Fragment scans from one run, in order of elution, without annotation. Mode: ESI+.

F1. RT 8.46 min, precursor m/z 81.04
> 50 %	54.034
15–50 %	53.998

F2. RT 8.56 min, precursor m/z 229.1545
> 50 %	229.153	70.065
15–50 %	142.087
4–15 %	58.066	96.081	60.081	114.055
≤ 4 %	68.050	124.076	59.073

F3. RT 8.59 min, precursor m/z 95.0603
> 50 %	95.060	53.998	54.034
15–50 %	68.050

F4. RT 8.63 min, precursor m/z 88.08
> 50 %	88.076
15–50 %	70.065
≤ 4 %	71.049	60.081

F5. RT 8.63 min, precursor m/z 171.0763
> 50 %	171.077	96.068	125.071
15–50 %	95.060	97.076
4–15 %	125.108	68.050	81.045

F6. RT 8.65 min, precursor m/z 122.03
> 50 %	105.001	62.990
15–50 %	59.037	61.011	105.070	77.006
4–15 %	79.054

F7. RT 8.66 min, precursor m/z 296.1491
> 50 %	85.028
15–50 %	296.149	107.049
4–15 %	237.074	60.081
≤ 4 %	57.034	84.081

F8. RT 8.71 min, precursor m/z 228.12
> 50 %	114.066	115.069
4–15 %	115.062

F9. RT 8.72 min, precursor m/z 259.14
> 50 %	114.066
15–50 %	146.082
4–15 %	84.081

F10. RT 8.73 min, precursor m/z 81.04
> 50 %	54.034
15–50 %	53.998

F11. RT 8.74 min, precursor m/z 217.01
> 50 %	193.998
15–50 %	62.929	217.014
4–15 %	122.962	123.982	72.081
≤ 4 %	112.050	175.988

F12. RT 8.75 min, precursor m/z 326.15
> 50 %	194.103
15–50 %	124.050	167.056
4–15 %	213.098
≤ 4 %	142.061	130.050	149.045	212.095	114.066

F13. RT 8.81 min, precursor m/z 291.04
> 50 %	195.997	291.044
15–50 %	64.928	124.959
4–15 %	219.014	125.980	112.050
≤ 4 %	177.987	111.964

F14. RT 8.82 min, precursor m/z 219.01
> 50 %	195.997
15–50 %	64.927	219.013
4–15 %	124.959	85.028	125.980	86.031
≤ 4 %	177.987	112.051

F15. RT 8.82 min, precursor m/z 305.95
> 50 %	282.929	193.998	62.929
15–50 %	187.883	305.947
4–15 %	122.962	217.014	114.066	123.982	264.920	188.032	69.070	113.060
≤ 4 %	112.050

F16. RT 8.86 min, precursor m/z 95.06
> 50 %	53.998	54.034	95.060
4–15 %	68.050

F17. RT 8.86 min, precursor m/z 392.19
> 50 %	166.073	114.067
15–50 %	167.056
4–15 %	124.050
≤ 4 %	142.061

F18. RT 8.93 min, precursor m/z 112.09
> 50 %	95.060
15–50 %	57.045

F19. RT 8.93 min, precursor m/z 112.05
> 50 %	95.060
15–50 %	112.051
4–15 %	57.045
≤ 4 %	95.024	68.050

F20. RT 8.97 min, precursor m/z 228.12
> 50 %	114.066	115.070
4–15 %	115.062
≤ 4 %	86.071

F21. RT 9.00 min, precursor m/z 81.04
> 50 %	54.034
15–50 %	53.998

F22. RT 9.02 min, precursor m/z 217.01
> 50 %	193.998
15–50 %	62.929	217.014
4–15 %	122.962	123.982	112.050
≤ 4 %	175.987	151.977

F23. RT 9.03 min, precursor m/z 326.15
> 50 %	194.103
15–50 %	124.050
4–15 %	167.055	213.098	212.096	142.061

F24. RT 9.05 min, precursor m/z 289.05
> 50 %	193.998	289.048
15–50 %	62.929	122.962	114.066
4–15 %	217.014	123.982	112.050	175.986
≤ 4 %	151.977

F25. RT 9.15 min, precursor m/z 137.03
> 50 %	55.018	73.028
15–50 %	65.006	119.016
4–15 %	137.027

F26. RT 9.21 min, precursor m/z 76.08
> 50 %	58.065	59.073

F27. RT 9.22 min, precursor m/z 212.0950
> 50 %	212.096
4–15 %	58.065	123.011	72.081	90.091	168.068	88.075
≤ 4 %	59.049	53.002	70.065	141.021

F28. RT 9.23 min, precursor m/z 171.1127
> 50 %	125.108	171.113
15–50 %	94.042
4–15 %	131.063	84.044	57.058	84.081	108.080	56.050	72.044	130.050	66.047
≤ 4 %	125.072

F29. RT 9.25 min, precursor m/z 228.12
> 50 %	114.067	115.069
4–15 %	115.062	110.072
≤ 4 %	86.071

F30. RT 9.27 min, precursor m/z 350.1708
> 50 %	114.067
15–50 %	301.131
4–15 %	254.140	347.136	212.095	229.156	204.124
≤ 4 %	262.164	270.090

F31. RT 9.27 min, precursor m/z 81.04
> 50 %	54.034
15–50 %	53.998

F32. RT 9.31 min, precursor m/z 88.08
> 50 %	88.076	70.065
≤ 4 %	60.081

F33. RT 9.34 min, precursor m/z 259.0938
> 50 %	259.095
15–50 %	102.055
4–15 %	214.090
≤ 4 %	127.924	125.024	67.990

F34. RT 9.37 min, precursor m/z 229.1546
> 50 %	229.153	70.065
15–50 %	142.086
4–15 %	58.066	96.081	60.081
≤ 4 %	114.055	114.091	68.050	124.076

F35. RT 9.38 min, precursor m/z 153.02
> 50 %	62.990	107.016	89.023
15–50 %	65.006
4–15 %	76.075
≤ 4 %	153.022

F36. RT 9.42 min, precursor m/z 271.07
> 50 %	140.016
15–50 %	182.026	96.044	208.044
4–15 %	166.032	112.022	121.010
≤ 4 %	225.069	149.005

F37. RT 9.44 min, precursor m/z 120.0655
> 50 %	58.065
15–50 %	120.065	114.067
4–15 %	103.063	102.054	76.076

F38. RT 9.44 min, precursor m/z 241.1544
> 50 %	241.153
15–50 %	58.065	84.081
4–15 %	70.065	196.096
≤ 4 %	128.107	98.096	168.101	144.101

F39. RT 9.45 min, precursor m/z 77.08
> 50 %	59.069	60.077
15–50 %	77.079

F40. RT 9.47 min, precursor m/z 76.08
> 50 %	58.065	59.073

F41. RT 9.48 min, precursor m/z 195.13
> 50 %	76.075
15–50 %	58.066	59.073
≤ 4 %	103.021	95.049

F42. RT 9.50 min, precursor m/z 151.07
> 50 %	76.076
15–50 %	58.066	59.073

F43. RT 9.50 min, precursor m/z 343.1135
> 50 %	132.045
15–50 %	104.049
4–15 %	150.055

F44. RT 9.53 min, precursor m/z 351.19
> 50 %	115.087	70.065
4–15 %	114.066	97.076

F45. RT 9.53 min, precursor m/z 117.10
> 50 %	76.076	58.065
15–50 %	59.073

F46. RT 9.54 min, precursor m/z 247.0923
> 50 %	247.093
15–50 %	90.055	97.029	111.055	157.061	85.029
4–15 %	115.039	88.040	71.013	69.033	114.067	115.069
≤ 4 %	70.029	87.055

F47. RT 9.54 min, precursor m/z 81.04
> 50 %	54.034
15–50 %	53.998

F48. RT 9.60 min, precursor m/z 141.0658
> 50 %	81.045	123.055
15–50 %	95.060	141.065
4–15 %	68.050
≤ 4 %	54.034	99.055

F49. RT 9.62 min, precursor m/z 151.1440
> 50 %	76.076
15–50 %	58.066	59.073

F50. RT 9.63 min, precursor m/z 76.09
> 50 %	58.065	59.073

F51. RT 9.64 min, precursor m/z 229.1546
> 50 %	229.153	70.065
15–50 %	142.087
4–15 %	58.065	96.081	60.081	114.055
≤ 4 %	114.091	124.075	68.050

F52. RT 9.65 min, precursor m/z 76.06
> 50 %	58.065	59.073

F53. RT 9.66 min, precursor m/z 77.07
> 50 %	59.069	60.077

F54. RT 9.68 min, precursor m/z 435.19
> 50 %	259.095
15–50 %	181.071
4–15 %	157.072	199.083	124.050
≤ 4 %	142.061

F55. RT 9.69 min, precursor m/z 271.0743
> 50 %	140.016
15–50 %	182.027	96.044	208.041
4–15 %	166.032	112.022	121.010	149.006
≤ 4 %	271.073	225.069

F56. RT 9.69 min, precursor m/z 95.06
> 50 %	53.998	54.034	95.060
4–15 %	68.050

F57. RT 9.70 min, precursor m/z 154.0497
> 50 %	154.050
15–50 %	126.055	109.053
4–15 %	80.049	108.044	136.039	53.039
≤ 4 %	109.028	137.046	77.079

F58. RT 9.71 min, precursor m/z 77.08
> 50 %	59.069	60.077
15–50 %	77.079

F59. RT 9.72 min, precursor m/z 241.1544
> 50 %	241.153
15–50 %	58.065
4–15 %	84.081	70.065	196.097	128.107
≤ 4 %	136.086	98.096	168.101	144.101	100.111

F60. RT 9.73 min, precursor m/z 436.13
> 50 %	260.099
15–50 %	181.073	259.095	182.076	157.071
4–15 %	199.083	124.051	200.086
≤ 4 %	138.066	158.076

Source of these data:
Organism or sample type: Homo sapiens
MS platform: Q Exactive
Sample: material: urine; extract: chloroform/methanol/water (1:3:1); clinical group: resistant hypertension patients; smoking: ExSmoker; method: pHILIC, Q Exactive, positive mode MS/MS
Project: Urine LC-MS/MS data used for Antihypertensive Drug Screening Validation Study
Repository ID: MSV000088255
